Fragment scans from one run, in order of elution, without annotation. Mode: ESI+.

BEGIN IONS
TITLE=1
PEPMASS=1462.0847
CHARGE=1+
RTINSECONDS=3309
744.7228 100
718.6547 97
603.7863 81
577.6534 65
770.7253 41
927.8304 28
719.3240 27
758.8722 20
732.8024 20
603.0833 18
743.6844 16
876.7810 15
1228.3162 14
692.7312 13
1403.2120 13
1443.7544 12
769.9189 11
706.4681 11
END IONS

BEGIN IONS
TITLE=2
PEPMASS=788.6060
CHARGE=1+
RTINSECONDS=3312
184.0057 100
185.0018 25
186.0108 11
END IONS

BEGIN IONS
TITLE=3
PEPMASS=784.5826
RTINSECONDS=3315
725.6309 100
184.0447 37
600.6517 31
724.5144 12
686.7543 10
599.5167 10
504.4185 7
END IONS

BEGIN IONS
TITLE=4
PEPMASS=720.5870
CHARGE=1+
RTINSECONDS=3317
184.1294 100
660.2375 90
621.7052 52
579.7302 51
266.0890 38
185.0745 36
622.3697 35
416.7639 34
381.0248 33
703.8959 24
455.4438 23
562.4758 13
353.1693 12
399.2231 8
END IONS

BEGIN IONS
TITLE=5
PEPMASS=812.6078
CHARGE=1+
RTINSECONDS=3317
184.0525 100
632.5946 24
714.7111 16
794.7498 15
650.7573 9
528.4015 9
769.6359 8
207.9498 7
804.5868 6
529.2700 5
185.1100 4
END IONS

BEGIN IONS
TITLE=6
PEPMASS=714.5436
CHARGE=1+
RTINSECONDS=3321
714.5531 100
696.7676 68
671.6586 51
390.3894 48
655.6942 41
656.5847 31
376.4491 25
339.3527 24
673.4167 24
634.4427 22
654.4545 19
263.1032 18
292.9620 16
707.3701 15
386.9171 13
458.1775 11
469.3882 9
445.4800 9
END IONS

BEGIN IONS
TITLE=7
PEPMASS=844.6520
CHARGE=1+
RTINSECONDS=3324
785.6235 100
184.0830 70
703.6649 41
826.8177 29
784.5652 22
496.4377 20
456.3418 17
590.2002 16
662.6441 16
563.6153 15
389.2528 14
732.2800 14
786.7030 14
661.6772 9
586.2843 8
604.3637 7
284.3376 7
764.0004 6
END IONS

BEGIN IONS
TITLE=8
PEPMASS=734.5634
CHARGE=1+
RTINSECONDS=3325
184.0187 100
292.3460 34
184.9068 9
552.4796 9
691.5555 8
267.1862 8
END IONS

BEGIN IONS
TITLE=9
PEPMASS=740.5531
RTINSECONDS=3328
681.4811 100
535.5070 32
164.0082 31
146.9816 26
740.5560 25
599.4989 24
362.2764 19
184.0729 15
557.4889 15
697.4766 14
577.5179 14
363.2799 11
361.2723 10
120.9660 10
379.2793 6
378.2752 5
END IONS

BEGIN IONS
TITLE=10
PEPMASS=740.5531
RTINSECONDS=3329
681.6176 100
383.4681 25
682.7245 24
642.7768 23
616.7900 18
379.4270 16
477.2447 16
459.2097 14
720.9114 10
577.6779 10
697.5531 9
466.2895 8
722.5850 7
164.0018 5
401.2251 4
END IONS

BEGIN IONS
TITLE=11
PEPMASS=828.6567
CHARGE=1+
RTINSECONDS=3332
769.5103 100
184.1473 62
489.3197 42
814.9979 34
643.6704 33
810.7246 26
488.3311 24
259.2673 23
799.0588 20
546.2449 19
811.4806 17
691.1901 17
687.6465 16
730.6268 14
545.5829 12
728.7650 12
771.3788 11
784.9642 11
END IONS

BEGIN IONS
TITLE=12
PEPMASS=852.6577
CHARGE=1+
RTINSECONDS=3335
793.6593 100
667.6526 82
669.6831 58
473.2274 57
503.2341 54
668.4469 49
512.2540 47
754.6381 43
492.4213 41
491.2823 40
568.2323 31
569.4723 30
794.8794 29
707.6470 26
411.4725 25
443.2197 24
765.3336 21
795.6404 19
END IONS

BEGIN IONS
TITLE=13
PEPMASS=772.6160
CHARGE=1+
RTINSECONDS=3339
184.0415 100
185.0599 22
729.5520 11
631.6907 8
186.1220 7
END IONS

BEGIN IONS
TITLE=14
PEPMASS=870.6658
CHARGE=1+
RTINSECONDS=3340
810.3596 100
184.1335 7
826.2085 5
518.2368 4
END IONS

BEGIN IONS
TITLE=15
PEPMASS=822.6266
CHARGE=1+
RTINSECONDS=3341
183.9850 100
639.4742 88
763.5944 38
185.0730 20
283.2526 9
186.0759 9
681.5557 6
724.5790 5
804.7524 4
END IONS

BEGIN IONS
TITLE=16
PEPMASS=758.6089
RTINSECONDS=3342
184.0074 100
758.6038 16
603.7739 8
496.4447 6
END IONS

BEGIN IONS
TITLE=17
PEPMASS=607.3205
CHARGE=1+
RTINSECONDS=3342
607.3215 100
280.1178 54
279.1144 41
281.1203 29
298.1288 9
224.0552 9
223.0515 9
344.0889 8
297.1248 8
495.1959 7
336.1802 6
551.2587 6
343.0860 5
241.0626 5
299.1305 5
242.0656 5
345.0916 5
337.1830 5
END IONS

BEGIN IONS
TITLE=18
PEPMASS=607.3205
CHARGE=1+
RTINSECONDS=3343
551.3109 100
280.1065 55
337.1630 55
336.1535 52
495.2560 50
279.0697 44
281.0627 31
550.3160 27
335.1713 26
494.2210 25
272.1888 19
298.0969 19
297.1279 19
242.0323 18
241.0266 16
273.2078 14
224.0236 13
271.2004 12
END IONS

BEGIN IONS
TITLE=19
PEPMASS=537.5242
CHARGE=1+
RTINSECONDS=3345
282.2789 100
299.3056 23
281.2955 20
END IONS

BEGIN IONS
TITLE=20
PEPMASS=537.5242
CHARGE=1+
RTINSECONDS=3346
281.3079 100
225.1919 56
297.3553 41
263.2820 27
141.1506 15
155.1663 15
239.1375 12
257.2763 11
99.1386 7
282.1975 6
165.0414 4
END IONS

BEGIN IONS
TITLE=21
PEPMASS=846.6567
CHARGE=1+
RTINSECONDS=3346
184.0610 100
787.6428 50
663.6974 41
788.6886 25
560.6293 14
585.1608 14
829.0720 14
460.4120 13
536.2484 13
580.4565 13
537.3444 11
710.8959 11
582.4407 10
810.3279 9
808.6577 7
509.4804 7
653.5833 7
510.3696 6
END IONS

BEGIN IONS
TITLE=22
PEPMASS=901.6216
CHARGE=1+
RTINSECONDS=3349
901.6218 100
739.5688 14
740.5731 2
264.2682 1
184.0728 1
END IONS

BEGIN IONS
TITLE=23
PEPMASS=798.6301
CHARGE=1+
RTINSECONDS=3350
184.0151 100
739.5229 62
185.0469 27
755.5593 17
186.0636 9
615.6541 5
657.6047 4
END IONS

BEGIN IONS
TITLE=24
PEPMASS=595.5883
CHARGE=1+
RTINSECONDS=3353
577.3962 100
383.1385 89
339.3703 61
508.2512 60
578.5252 47
210.1773 42
344.0872 41
531.2227 27
313.3580 26
498.0349 17
END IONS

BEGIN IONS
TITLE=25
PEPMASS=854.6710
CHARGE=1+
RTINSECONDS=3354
756.9182 100
672.5529 95
795.7516 91
569.4750 81
535.9025 69
487.2527 68
632.2496 66
577.3755 66
514.4784 63
184.1550 60
515.2130 57
549.5790 56
671.3959 54
545.3106 52
561.4594 48
490.4207 47
506.4558 46
517.3153 44
END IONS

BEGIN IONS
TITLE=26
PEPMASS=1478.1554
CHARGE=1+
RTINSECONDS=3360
760.7153 100
718.6157 88
732.6882 18
774.6353 16
759.7064 13
733.6411 10
758.6486 10
943.6655 9
745.6593 7
719.5940 6
744.6440 6
1419.2596 5
901.7063 5
734.6615 5
752.6901 4
END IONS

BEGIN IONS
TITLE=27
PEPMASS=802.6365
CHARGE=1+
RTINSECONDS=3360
184.0430 100
538.4703 32
519.5810 23
784.8773 19
436.4352 16
463.2846 16
185.0978 14
603.6412 10
439.3532 8
619.9273 8
462.4181 5
END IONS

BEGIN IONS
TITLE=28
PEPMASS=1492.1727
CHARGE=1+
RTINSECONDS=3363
774.6830 100
718.6564 81
746.7053 33
732.6304 29
745.6797 28
744.6848 19
747.7009 18
760.6644 14
748.7007 13
788.6710 13
1433.2964 10
772.7380 9
773.9307 9
957.7225 9
771.7473 7
758.6832 7
901.7065 6
720.6831 6
END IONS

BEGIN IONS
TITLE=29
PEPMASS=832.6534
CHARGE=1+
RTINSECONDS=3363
773.5757 100
649.5701 68
184.0837 59
772.4937 27
282.1100 27
814.7146 16
537.2686 14
386.2915 12
746.8240 12
652.2268 10
667.6608 9
251.7789 5
END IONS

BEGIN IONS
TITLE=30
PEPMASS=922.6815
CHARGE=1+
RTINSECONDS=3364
862.6573 100
742.1482 64
614.6067 52
490.5504 45
904.8378 42
740.4799 41
863.7562 39
415.2919 35
681.3939 27
723.4841 25
654.5911 25
388.2000 25
505.3858 24
820.6870 24
220.2721 23
864.8080 22
769.9137 21
518.4382 20
END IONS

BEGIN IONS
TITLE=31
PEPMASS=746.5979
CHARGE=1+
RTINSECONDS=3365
184.0282 100
185.0345 24
186.0445 10
605.6785 7
END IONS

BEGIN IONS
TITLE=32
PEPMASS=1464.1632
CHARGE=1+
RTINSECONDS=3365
744.6393 100
745.6456 90
719.6379 82
718.6494 69
720.6495 52
746.6396 27
759.6758 14
732.6566 12
758.7487 12
733.6786 11
927.6799 7
928.7679 7
902.6554 6
734.7322 6
1405.1733 6
1404.1597 5
901.7721 5
END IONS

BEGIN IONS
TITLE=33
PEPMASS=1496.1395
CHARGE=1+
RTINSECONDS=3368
721.6748 100
775.6581 74
720.5747 70
774.5879 35
744.5765 28
722.6455 26
734.6213 23
735.7920 21
752.3130 18
789.8294 18
1137.3435 16
719.6411 16
776.7631 16
1136.3687 15
603.6227 15
790.7307 15
1436.1805 14
777.6792 13
END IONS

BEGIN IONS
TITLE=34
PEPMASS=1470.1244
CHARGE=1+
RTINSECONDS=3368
718.6633 100
719.6062 66
744.7245 52
745.6169 29
603.6553 19
604.6562 16
1110.2498 11
578.6871 10
749.7318 10
364.3349 9
365.2614 8
721.5427 7
768.7103 7
769.5662 6
874.3292 6
910.8942 6
753.6456 5
1317.3464 5
END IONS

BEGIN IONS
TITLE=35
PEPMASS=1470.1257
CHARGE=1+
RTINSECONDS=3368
718.6904 100
744.7180 40
721.7722 29
720.7197 24
752.7449 20
603.6650 18
722.6676 15
749.7579 14
1410.2223 12
748.8734 12
930.7235 10
719.6171 10
1089.1776 8
762.6951 7
363.4272 7
1215.0573 7
750.6786 7
364.2624 7
END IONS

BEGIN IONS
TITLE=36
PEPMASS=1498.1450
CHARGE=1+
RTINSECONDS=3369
721.7115 100
720.7673 60
1138.1154 53
1125.3220 49
722.8057 47
1243.1460 43
775.7795 41
745.6932 35
776.7317 35
1110.9176 33
744.6534 33
766.5550 30
723.6511 28
753.6168 25
777.8054 23
735.7946 23
1438.2664 22
754.7235 22
END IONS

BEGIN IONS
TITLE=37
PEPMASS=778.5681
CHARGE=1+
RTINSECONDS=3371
390.2749 100
393.2702 98
392.2933 79
760.5811 58
394.2863 55
389.3344 38
386.2426 31
387.2762 26
385.2981 18
637.6600 5
END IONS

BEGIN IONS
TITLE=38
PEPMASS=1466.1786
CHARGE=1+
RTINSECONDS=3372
720.6766 100
721.6711 98
745.6599 72
744.6674 48
746.6484 39
722.6708 26
759.6961 16
734.7267 13
758.6883 11
735.6725 10
928.7198 10
747.7341 9
719.6979 8
1406.1371 7
1407.1893 6
760.6624 6
718.6549 5
904.7014 5
END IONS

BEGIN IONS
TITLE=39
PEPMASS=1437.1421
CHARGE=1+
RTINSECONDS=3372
720.6097 100
718.6404 82
719.6483 37
732.6368 18
734.6121 12
901.7275 12
1379.2351 5
903.7555 5
733.6182 5
902.7073 4
END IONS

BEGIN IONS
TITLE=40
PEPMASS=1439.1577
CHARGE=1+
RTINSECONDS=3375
720.6425 100
721.6519 25
734.6459 20
719.6719 18
718.5795 11
903.8019 7
902.7560 7
735.7255 5
END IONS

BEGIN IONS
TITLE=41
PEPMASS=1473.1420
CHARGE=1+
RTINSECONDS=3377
740.9171 100
630.8577 48
629.5521 43
1112.6616 40
1113.4290 39
1437.5046 38
720.5942 37
763.9050 31
723.9066 30
721.5391 29
771.7627 28
762.8296 24
769.6401 24
748.6735 23
781.5281 21
1217.1804 20
912.0533 19
682.5237 18
END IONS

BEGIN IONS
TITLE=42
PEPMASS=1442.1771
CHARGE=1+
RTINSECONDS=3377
721.6316 100
720.6356 79
722.6320 21
735.7297 13
734.6254 13
904.7340 10
903.6133 5
END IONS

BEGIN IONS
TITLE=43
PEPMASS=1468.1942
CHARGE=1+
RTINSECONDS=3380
747.6823 100
721.6811 93
746.6852 73
720.6910 67
722.6573 37
748.7188 36
761.6998 16
735.7045 14
760.7269 14
734.6160 12
930.7448 7
903.7968 7
929.7509 7
1408.2637 7
1409.2429 6
745.7091 6
904.7179 6
723.7596 5
END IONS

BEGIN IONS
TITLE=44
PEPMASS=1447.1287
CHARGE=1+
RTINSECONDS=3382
704.6025 100
702.5338 36
746.7129 31
745.7081 30
1001.8064 29
1276.7234 29
730.3839 27
603.6856 25
604.8215 20
927.8021 15
893.8650 13
887.5231 8
605.4332 8
415.8169 8
790.5466 7
1295.7474 7
1363.2673 6
859.3356 6
END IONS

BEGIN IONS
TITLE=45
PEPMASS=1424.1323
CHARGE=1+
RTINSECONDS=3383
1424.1428 100
904.7804 71
720.7559 61
722.7603 32
901.7815 30
903.6077 29
1365.1522 26
721.7238 25
718.7235 25
734.6523 22
704.7872 18
1366.3311 18
895.6616 15
1406.5785 15
1286.1321 14
893.9684 14
929.8500 10
705.6532 9
END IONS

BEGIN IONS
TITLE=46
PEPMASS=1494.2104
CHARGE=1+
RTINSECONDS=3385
747.7199 100
746.7028 83
748.6901 28
761.7286 15
760.7330 10
720.6992 7
929.7306 7
930.7931 7
774.6913 7
745.7146 5
749.7345 4
762.7236 4
END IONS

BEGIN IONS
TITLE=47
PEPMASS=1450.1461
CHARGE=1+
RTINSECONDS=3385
746.7269 100
748.7067 56
706.6611 41
747.6958 38
730.6208 37
929.7572 31
744.6053 31
718.7559 24
927.6973 21
654.6780 17
745.6196 16
703.6138 16
732.5803 16
928.7411 16
364.2968 14
1414.3383 13
766.7873 11
734.0344 10
END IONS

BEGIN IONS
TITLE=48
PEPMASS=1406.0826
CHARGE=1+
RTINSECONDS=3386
703.6570 100
704.6626 66
702.6626 53
926.8676 30
364.2801 28
365.2287 26
926.0005 18
562.6049 16
366.3301 10
561.7797 10
341.3157 8
339.3911 7
1265.3140 5
685.7028 4
END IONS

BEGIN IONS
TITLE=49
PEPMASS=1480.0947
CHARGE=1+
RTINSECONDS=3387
720.6970 100
760.6598 75
746.7785 30
747.7310 21
734.7839 19
732.6737 16
721.7565 15
733.6962 15
774.7713 12
759.7216 12
761.7389 10
719.7245 10
758.6725 10
943.7826 9
718.6285 8
748.6631 5
1421.2375 4
END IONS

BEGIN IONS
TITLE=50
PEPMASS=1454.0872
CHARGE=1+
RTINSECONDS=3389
720.7019 100
721.7330 69
732.7839 62
733.6935 45
734.7780 34
747.7380 26
746.6679 21
706.6835 19
1395.2097 13
1394.3923 12
916.7959 12
752.6547 12
722.6111 11
702.4398 11
735.7851 9
748.7718 9
364.3262 8
1317.1565 7
END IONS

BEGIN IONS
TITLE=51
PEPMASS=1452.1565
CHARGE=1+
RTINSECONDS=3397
732.6152 100
720.5289 88
746.7482 60
706.6506 38
915.8571 19
734.7065 18
1393.4225 18
747.4616 17
746.0654 14
707.5981 12
760.7020 10
903.8094 10
750.6706 10
724.5834 9
702.6437 9
1392.3005 8
931.0028 8
718.6575 7
END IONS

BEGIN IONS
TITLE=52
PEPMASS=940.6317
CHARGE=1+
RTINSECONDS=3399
757.7141 100
621.0801 96
704.4728 60
509.7989 48
806.3699 43
441.1923 35
835.6699 33
762.1954 26
779.5139 25
695.1199 25
END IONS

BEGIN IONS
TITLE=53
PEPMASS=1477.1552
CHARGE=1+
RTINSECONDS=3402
732.6458 100
744.7319 62
746.7853 55
733.6051 31
774.7377 29
758.7363 24
929.6133 24
772.7336 21
1417.2551 20
747.6244 20
631.9545 15
757.7308 15
721.7274 14
996.7131 13
718.7079 13
770.8904 13
728.3955 12
603.8537 12
END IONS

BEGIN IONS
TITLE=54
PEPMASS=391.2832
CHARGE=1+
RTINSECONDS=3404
294.2811 100
END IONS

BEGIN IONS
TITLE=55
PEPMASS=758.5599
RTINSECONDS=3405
184.0515 100
617.6597 73
294.3251 57
699.5288 21
634.5876 19
448.3670 9
635.5101 9
296.3558 7
464.2827 6
741.1298 4
END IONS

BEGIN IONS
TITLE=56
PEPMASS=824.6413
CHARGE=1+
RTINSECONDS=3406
184.0373 100
765.5404 86
781.7274 38
262.0880 33
185.1251 28
641.5575 24
639.7124 12
567.3372 9
640.5131 8
510.6569 8
541.2227 6
795.9159 6
617.8461 6
726.4779 5
538.6868 4
END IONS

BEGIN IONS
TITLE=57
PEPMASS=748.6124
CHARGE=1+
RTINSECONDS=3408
184.0387 100
185.0164 26
185.9815 11
END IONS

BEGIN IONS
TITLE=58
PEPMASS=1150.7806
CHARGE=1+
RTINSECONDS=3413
869.2189 100
777.9011 85
746.6879 56
991.6958 50
839.8129 50
563.5802 46
1093.8483 45
490.5139 42
747.5710 41
1137.4744 34
1065.4664 32
762.3872 27
237.2459 24
986.4888 24
1071.7202 23
990.6270 22
1090.9014 21
877.5063 19
END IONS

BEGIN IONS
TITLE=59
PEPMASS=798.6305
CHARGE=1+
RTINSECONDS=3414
184.0586 100
755.5586 54
185.0813 28
739.7174 28
756.2244 14
657.6935 12
505.3463 12
591.8036 9
762.6969 7
675.5942 7
186.0778 6
464.3396 6
768.4662 4
613.8511 4
END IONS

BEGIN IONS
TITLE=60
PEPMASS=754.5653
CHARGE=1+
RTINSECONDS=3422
393.2782 100
392.3051 62
394.2887 47
736.6017 27
362.2816 24
363.2587 15
361.2734 12
613.6078 9
735.5811 5
END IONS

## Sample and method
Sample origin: Homo sapiens
Mass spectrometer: LTQ Orbitrap Velos
Preparation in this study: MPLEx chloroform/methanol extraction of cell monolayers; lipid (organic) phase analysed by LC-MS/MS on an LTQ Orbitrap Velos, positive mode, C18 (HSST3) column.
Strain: Calu-3
Method: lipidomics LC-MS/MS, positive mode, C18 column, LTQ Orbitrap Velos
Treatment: pandemic H1N1 influenza virus (Cal04)
Extract: MPLEx chloroform/methanol, organic phase (lipids)
Time: 0 h
Material: cultured lung cells, lipid extract
Project: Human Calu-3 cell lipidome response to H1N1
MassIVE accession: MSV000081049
